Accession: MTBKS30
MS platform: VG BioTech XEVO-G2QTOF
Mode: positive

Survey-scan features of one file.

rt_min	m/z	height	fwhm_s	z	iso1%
5.10	761.130	4.4e2	1	-	-
5.11	725.361	5.6e2	1	-	-
5.11	562.408	3.6e2	3	-	-
5.11	1256.368	8.7e2	3	1	61
5.11	467.237	3.7e2	1	-	-
5.11	577.180	4.8e2	2	1	58
5.11	192.148	3.9e2	1	-	-
5.11	1256.395	3.7e2	1	-	-
5.11	515.228	5.7e2	2	-	-
5.12	615.197	8.6e2	3	1	22
5.12	596.193	4.2e2	1	-	-
5.13	637.177	5.7e2	3	-	-
5.13	110.020	4.1e2	3	-	-
5.13	539.194	4.0e2	2	-	-
5.13	589.125	8.2e2	1	-	-
5.13	634.237	6.6e2	1	-	-
5.13	1133.338	6.4e2	2	-	-
5.13	615.210	4.4e2	1	-	-
5.13	493.177	3.9e2	0	-	-
5.13	650.164	3.6e2	1	-	-
5.14	763.133	4.0e2	1	-	-
5.15	610.166	4.6e2	1	-	-
5.15	539.200	4.2e2	2	-	-
5.15	539.212	6.8e2	3	-	-
5.15	1121.368	5.7e2	1	1	52
5.15	163.038	4.6e2	2	-	-
5.15	515.221	4.1e2	1	-	-
5.15	1116.291	4.6e2	1	-	-
5.15	528.203	5.9e2	1	-	-
5.15	512.189	4.5e2	2	-	-
5.15	483.185	4.5e2	1	-	-
5.15	333.097	3.8e2	3	-	-
5.15	1133.321	5.9e2	2	-	-
5.15	307.264	4.0e2	1	-	-
5.16	550.204	6.1e2	2	-	-
5.16	591.135	4.3e2	1	-	-
5.16	191.142	4.1e2	1	-	-
5.16	497.209	4.2e2	1	-	-
5.16	550.212	8.7e2	1	-	-
5.17	623.141	5.4e2	2	-	-
5.17	643.181	4.3e2	3	-	-
5.17	439.137	3.7e2	2	-	-
5.17	1116.319	1.0e3	3	1	50
5.17	463.174	9.1e2	2	-	-
5.17	1116.331	6.5e2	1	-	-
5.17	538.214	3.7e2	1	-	-
5.18	362.093	8.5e2	3	-	-
5.18	1019.375	7.8e2	1	1	13
5.18	633.203	6.3e2	1	1	57
5.18	590.123	6.0e2	1	-	-
5.18	613.200	9.0e2	1	-	-
5.18	463.179	7.0e2	1	-	-
5.18	663.117	5.9e2	1	-	-
5.18	818.277	7.9e2	4	-	-
5.18	633.230	5.7e2	2	-	-
5.18	1133.334	4.4e2	1	-	-
5.18	110.019	3.7e2	2	-	-
5.18	537.214	8.7e2	2	-	-
5.19	527.202	6.8e2	1	-	-
5.19	663.105	6.1e2	1	-	-
5.19	482.203	5.4e2	3	-	-
5.19	763.124	4.9e2	3	-	-
5.19	1019.345	3.8e2	3	-	-
5.19	724.374	6.3e2	1	-	-
5.19	537.220	5.8e2	1	-	-
5.20	493.185	4.6e2	2	-	-
5.20	623.138	4.0e2	1	-	-
5.20	591.133	3.7e2	1	-	-
5.20	130.965	4.0e2	3	-	-
5.22	609.134	6.7e2	2	-	-
5.23	439.281	9.7e2	2	-	-
5.23	611.182	7.0e2	3	-	-
5.23	527.179	3.9e2	3	-	-
5.23	576.296	3.7e2	1	-	-
5.24	111.020	7.5e2	4	-	-
5.24	887.507	5.5e2	1	-	-
5.24	762.256	4.5e2	1	-	-
5.24	724.341	4.2e2	1	-	-
5.24	593.170	3.9e2	3	-	-
5.24	648.182	5.4e2	1	-	-
5.24	525.181	3.6e2	1	-	-
5.25	610.150	3.8e2	1	-	-
5.25	762.243	4.7e2	1	-	-
5.25	723.372	5.7e2	1	-	-
5.25	1019.381	3.9e2	1	-	-
5.25	763.261	3.6e2	1	-	-
5.25	279.648	5.4e2	2	-	-
5.25	887.494	6.0e2	1	-	-
5.25	1115.333	4.8e2	2	-	-
5.26	642.183	9.7e2	2	-	-
5.26	529.211	6.4e2	1	-	-
5.26	663.125	3.7e2	1	-	-
5.26	527.203	5.8e2	1	-	-
5.26	690.218	5.2e2	1	-	-
5.26	555.187	3.9e2	2	-	-
5.26	887.508	4.4e2	1	-	-
5.27	595.172	3.9e2	1	-	-
5.27	466.199	3.7e2	1	-	-
5.27	527.188	6.3e2	2	-	-
5.27	530.210	3.6e2	1	-	-
5.27	627.182	3.9e2	2	-	-
5.27	1218.314	3.7e2	0	-	-
5.27	749.123	3.7e2	1	-	-
5.27	201.163	4.6e2	1	-	-
5.28	183.136	3.8e2	1	-	-
5.28	612.161	4.3e2	2	-	-
5.28	528.206	3.7e2	1	-	-
5.28	527.197	3.8e2	2	-	-
5.28	163.038	4.2e2	3	-	-
5.28	637.312	3.9e2	1	-	-
5.29	1140.380	6.9e2	1	-	-
5.29	1118.341	4.6e2	2	-	-
5.29	637.327	4.5e2	1	-	-
5.29	530.219	4.4e2	0	-	-
5.29	183.139	4.4e2	1	-	-
5.29	467.175	6.5e2	2	-	-
5.29	449.192	4.6e2	2	-	-
5.29	761.252	1.0e3	1	-	-
5.29	491.165	5.0e2	1	-	-
5.30	573.153	6.4e2	1	-	-
5.30	747.141	5.2e2	4	-	-
5.30	1039.402	4.9e2	1	1	77
5.30	495.190	6.7e2	3	-	-
5.30	1218.334	1.0e3	2	-	-
5.30	616.290	4.0e2	1	-	-
5.30	475.174	7.3e2	4	-	-
5.30	467.206	4.6e2	1	-	-
5.31	1039.386	6.1e2	1	1	61
5.31	1219.308	4.1e2	3	-	-
5.31	449.198	5.9e2	2	-	-
5.31	1140.393	3.8e2	1	1	72
5.31	573.143	1.1e3	2	1	27
5.32	467.167	7.3e2	3	-	-
5.32	1121.357	3.8e2	1	-	-
5.32	595.150	3.6e2	1	1	29
5.32	163.039	7.2e2	2	-	-
5.32	529.219	5.8e2	3	-	-
5.32	747.129	4.7e2	3	-	-
5.32	467.192	6.2e2	1	-	-
5.32	1120.369	6.3e2	3	-	-
5.32	513.203	9.4e2	3	-	-
5.32	1218.310	6.7e2	2	-	-
5.32	1219.333	4.2e2	2	-	-
5.32	914.797	3.9e2	1	1	52
5.32	485.215	3.6e2	1	-	-
5.33	1217.340	6.8e2	1	-	-
5.33	1039.403	5.7e2	2	-	-
5.33	632.175	5.3e2	1	-	-
5.33	632.197	4.6e2	1	-	-
5.33	915.281	4.4e2	1	-	-
5.33	745.135	3.8e2	1	-	-
5.33	276.623	3.7e2	2	-	-
5.33	573.136	6.7e2	1	-	-
5.33	1119.326	5.8e2	1	-	-
5.33	495.197	5.2e2	2	-	-
5.33	552.242	6.3e2	2	-	-
5.33	650.193	4.9e2	1	-	-
5.34	552.231	5.3e2	3	-	-
5.34	467.203	4.4e2	2	-	-
5.34	610.714	6.8e2	1	-	-
5.34	612.262	6.3e2	3	1	45
5.34	1120.352	5.4e2	2	-	-
5.34	513.190	4.8e2	1	-	-
5.34	209.154	3.8e2	1	-	-
5.34	125.059	3.7e2	1	-	-
5.34	631.276	1.1e3	3	1	37
5.34	655.179	3.6e2	2	-	-
5.34	557.215	3.6e2	1	-	-
5.35	553.239	7.9e2	1	-	-
5.35	573.158	4.0e2	0	-	-
5.35	475.169	3.6e2	2	-	-
5.35	484.199	1.0e3	1	-	-
5.35	454.266	6.2e2	2	-	-
5.35	363.105	4.2e2	2	-	-
5.35	307.169	4.0e2	2	-	-
5.35	510.179	5.0e2	1	-	-
5.35	449.107	4.9e2	1	-	-
5.35	509.170	5.6e2	1	-	-
5.36	594.168	6.5e2	2	-	-
5.36	529.208	4.7e2	1	-	-
5.36	557.223	4.7e2	1	-	-
5.36	573.145	4.6e2	2	-	-
5.36	621.193	4.0e2	1	-	-
5.36	419.220	3.7e2	1	-	-
5.36	441.295	4.4e2	1	-	-
5.36	607.160	3.6e2	1	-	-
5.36	650.188	8.2e2	2	-	-
5.36	513.214	3.9e2	0	-	-
5.36	655.186	8.2e2	1	1	15
5.36	594.146	7.2e2	1	-	-
5.36	632.286	4.9e2	1	-	-
5.36	747.151	4.1e2	1	-	-
5.36	737.347	1.0e3	1	-	-
5.36	435.254	3.8e2	2	-	-
5.37	607.153	4.1e2	1	-	-
5.37	1137.343	5.0e2	1	-	-
5.37	725.370	6.1e2	2	-	-
5.37	621.177	3.7e2	2	-	-
5.38	737.327	7.0e2	1	-	-
5.38	515.228	4.6e2	1	-	-
5.38	613.195	1.0e3	3	-	-
5.38	163.038	4.2e2	2	-	-
5.38	761.251	3.8e2	1	-	-
5.38	185.151	4.1e2	1	-	-
5.39	185.155	5.5e2	2	-	-
5.39	494.178	3.7e2	1	-	-
5.39	566.201	4.4e2	1	-	-
5.39	593.147	7.9e2	1	-	-
5.39	515.236	3.9e2	1	-	-
5.39	128.950	3.8e2	1	-	-
5.39	167.144	3.7e2	2	-	-
5.39	158.001	4.1e2	2	-	-
5.40	650.200	5.9e2	1	-	-
5.40	593.162	7.2e2	1	-	-
5.40	494.189	4.3e2	1	-	-
5.40	595.185	9.3e2	2	-	-
5.40	483.197	8.2e2	1	-	-
5.40	515.212	4.4e2	1	-	-
5.40	465.188	4.0e2	1	-	-
5.42	579.188	9.4e2	1	-	-
5.42	648.404	4.2e2	1	-	-
5.42	112.018	3.7e2	4	-	-
5.42	595.194	4.9e2	2	-	-
5.42	545.207	3.8e2	0	-	-
5.42	613.191	5.4e2	1	-	-
5.42	130.966	4.4e2	3	-	-
5.43	493.192	4.6e2	1	1	31
5.43	613.198	5.8e2	1	-	-
5.43	110.019	4.6e2	4	-	-
5.44	111.020	1.0e3	5	-	-
5.44	158.001	3.8e2	2	-	-
5.44	579.193	9.8e2	1	1	46
5.44	155.107	4.2e2	5	-	-
5.44	592.169	3.8e2	1	-	-
5.44	466.268	3.6e2	2	-	-
5.44	158.005	3.7e2	1	-	-
5.45	110.022	3.8e2	1	-	-
5.45	169.977	3.6e2	2	-	-
5.45	641.193	6.3e2	3	1	27
5.45	591.151	8.1e2	1	-	-
5.45	579.188	7.5e2	1	-	-
5.45	514.231	6.1e2	2	-	-
5.46	495.216	4.3e2	2	-	-
5.46	635.309	4.0e2	2	-	-
5.46	608.153	8.2e2	2	-	-
5.46	541.223	5.2e2	1	-	-
5.46	638.220	3.9e2	1	-	-
5.46	278.643	6.0e2	1	-	-
5.46	634.307	1.0e3	2	-	-
5.47	1165.388	3.6e2	2	-	-
5.48	579.195	5.5e2	2	-	-
5.48	163.040	5.6e2	1	-	-
5.48	609.159	4.3e2	1	-	-
5.48	1152.378	6.3e2	1	-	-
5.48	1053.387	4.0e2	1	-	-
5.49	511.191	1.0e3	1	1	12
5.49	547.205	9.1e2	2	-	-
5.49	591.158	5.7e2	1	-	-
5.49	1053.366	5.7e2	0	-	-
5.49	668.177	4.4e2	1	-	-
5.50	1252.337	4.4e2	2	-	-
5.50	511.184	7.0e2	1	-	-
5.50	163.035	4.4e2	1	-	-
5.50	1071.406	6.7e2	0	-	-
5.50	495.207	4.1e2	1	-	-
5.51	586.230	6.7e2	3	-	-
5.51	133.100	4.4e2	1	-	-
5.51	191.140	4.2e2	1	-	-
5.51	634.313	4.0e2	1	-	-
5.51	667.205	7.4e2	1	-	-
5.51	1154.347	7.2e2	1	1	37
5.51	1054.376	7.1e2	2	1	36
5.51	1251.291	9.8e2	1	-	-
5.51	667.180	1.0e3	1	-	-
5.51	500.197	4.6e2	1	-	-
5.52	1071.382	8.9e2	3	-	-
5.52	566.210	5.4e2	2	-	-
5.52	1133.353	5.1e2	1	-	-
5.52	1171.359	8.3e2	2	-	-
5.52	1290.349	5.2e2	2	1	67
5.52	667.191	1.0e3	5	-	-
5.52	1133.335	4.2e2	2	-	-
5.52	1053.352	5.6e2	1	-	-
5.52	1252.294	5.1e2	1	-	-
5.52	1154.331	4.6e2	1	-	-
5.52	481.186	4.1e2	2	-	-
5.53	525.268	9.5e2	1	-	-
5.53	1054.374	6.1e2	1	-	-
5.53	511.198	5.1e2	1	-	-
5.53	628.172	6.6e2	1	-	-
5.53	158.963	4.5e2	0	-	-
5.54	569.222	4.8e2	3	-	-
5.54	511.184	6.1e2	2	-	-
5.54	764.137	4.3e2	1	-	-
5.54	481.190	3.7e2	2	-	-
5.54	1290.324	4.7e2	2	-	-
5.54	628.161	6.7e2	4	-	-
5.55	761.134	4.7e2	1	1	37
5.55	530.202	6.1e2	4	-	-
5.55	763.119	6.0e2	1	-	-
5.55	511.190	4.9e2	1	-	-
5.56	1053.367	5.6e2	1	-	-
5.56	163.041	5.9e2	1	-	-
5.56	1171.376	3.9e2	2	-	-
5.57	763.131	7.0e2	3	-	-
5.57	667.185	5.5e2	1	-	-
5.57	526.271	4.0e2	3	-	-
5.57	1171.363	4.1e2	1	-	-
5.57	547.206	7.8e2	2	1	17
5.57	1169.336	9.4e2	1	-	-
5.57	139.112	3.6e2	2	-	-
5.58	1249.285	7.8e2	1	-	-
5.58	609.158	4.5e2	2	-	-
5.58	763.144	3.8e2	1	-	-
5.58	765.129	6.0e2	1	-	-
5.58	547.196	5.3e2	2	-	-
5.59	1250.344	3.6e2	1	-	-
5.59	591.166	3.8e2	2	-	-
5.59	1170.387	3.7e2	1	-	-
5.59	568.234	3.6e2	1	-	-
5.59	667.190	3.8e2	2	-	-
5.59	526.277	3.7e2	1	-	-
5.60	139.112	4.4e2	1	-	-
5.60	565.216	5.3e2	0	-	-
5.61	465.191	4.6e2	3	-	-
5.62	454.267	4.3e2	1	-	-
5.63	212.165	4.9e2	2	-	-
5.63	511.195	4.2e2	1	1	36
5.63	674.228	1.0e3	1	1	44
5.63	545.194	6.2e2	1	-	-
5.63	579.187	8.2e2	3	-	-
5.64	158.002	4.1e2	2	-	-
5.64	212.162	4.2e2	1	-	-
5.64	579.193	9.9e2	3	-	-
5.65	674.214	6.7e2	1	1	27
5.65	590.266	5.8e2	1	-	-
5.65	449.109	3.8e2	1	-	-
5.66	112.018	6.5e2	5	-	-
5.67	130.966	3.6e2	6	-	-
5.67	648.185	3.6e2	1	-	-
5.67	646.262	4.4e2	1	1	47
5.68	511.198	6.6e2	1	-	-
5.68	646.273	4.9e2	2	-	-
5.68	128.950	3.6e2	3	-	-
5.68	625.168	5.6e2	2	-	-
5.68	361.091	4.2e2	1	-	-
5.68	481.183	6.3e2	2	-	-
5.68	590.267	5.0e2	2	-	-
5.69	544.219	7.7e2	1	-	-
5.69	545.207	3.6e2	1	-	-
5.69	589.279	5.4e2	1	-	-
5.69	492.167	5.0e2	2	-	-
5.69	648.174	4.5e2	4	-	-
5.69	173.154	4.0e2	1	-	-
5.69	307.260	4.5e2	1	-	-
5.69	565.146	4.5e2	1	-	-
5.70	333.087	6.0e2	1	-	-
5.70	530.218	4.4e2	0	-	-
5.70	625.159	4.2e2	3	-	-
5.70	311.573	5.2e2	2	-	-
5.70	618.314	4.9e2	1	1	38
5.70	638.322	4.4e2	2	-	-
5.71	539.195	5.9e2	2	-	-
5.71	493.191	5.5e2	1	-	-
5.71	512.201	8.3e2	3	-	-
5.71	312.572	6.0e2	1	-	-
5.71	463.173	9.2e2	2	-	-
5.71	481.187	6.6e2	1	-	-
5.71	545.216	5.5e2	1	-	-
5.71	334.086	3.6e2	3	-	-
5.72	565.144	4.9e2	3	1	28
5.72	530.200	8.6e2	1	-	-
5.72	565.153	4.8e2	2	1	28
5.72	618.307	4.7e2	2	-	-
5.72	169.979	3.8e2	2	-	-
5.72	493.177	6.1e2	2	-	-
5.72	595.188	5.4e2	2	1	21
5.72	637.329	1.0e3	2	-	-
5.72	449.109	3.8e2	5	-	-
5.75	139.113	4.7e2	2	-	-
5.75	530.204	4.1e2	1	-	-
5.75	504.212	9.1e2	3	1	38
5.75	636.334	5.6e2	1	-	-
5.76	504.226	4.4e2	1	-	-
5.76	395.334	4.3e2	1	-	-
5.76	606.237	8.8e2	2	1	41
5.76	690.219	5.6e2	1	-	-
5.76	449.226	3.8e2	1	-	-
5.77	139.112	3.6e2	1	-	-
5.77	579.179	4.6e2	0	-	-
5.77	169.978	3.7e2	3	-	-
5.77	449.236	9.1e2	1	-	-
5.77	549.223	3.8e2	1	-	-
5.78	163.038	4.8e2	1	-	-
5.78	432.225	4.6e2	2	-	-
5.78	527.204	4.6e2	1	1	45
5.78	614.230	4.3e2	0	-	-
5.79	112.018	5.4e2	4	-	-
5.79	690.228	5.0e2	1	-	-
5.79	450.245	4.1e2	1	-	-
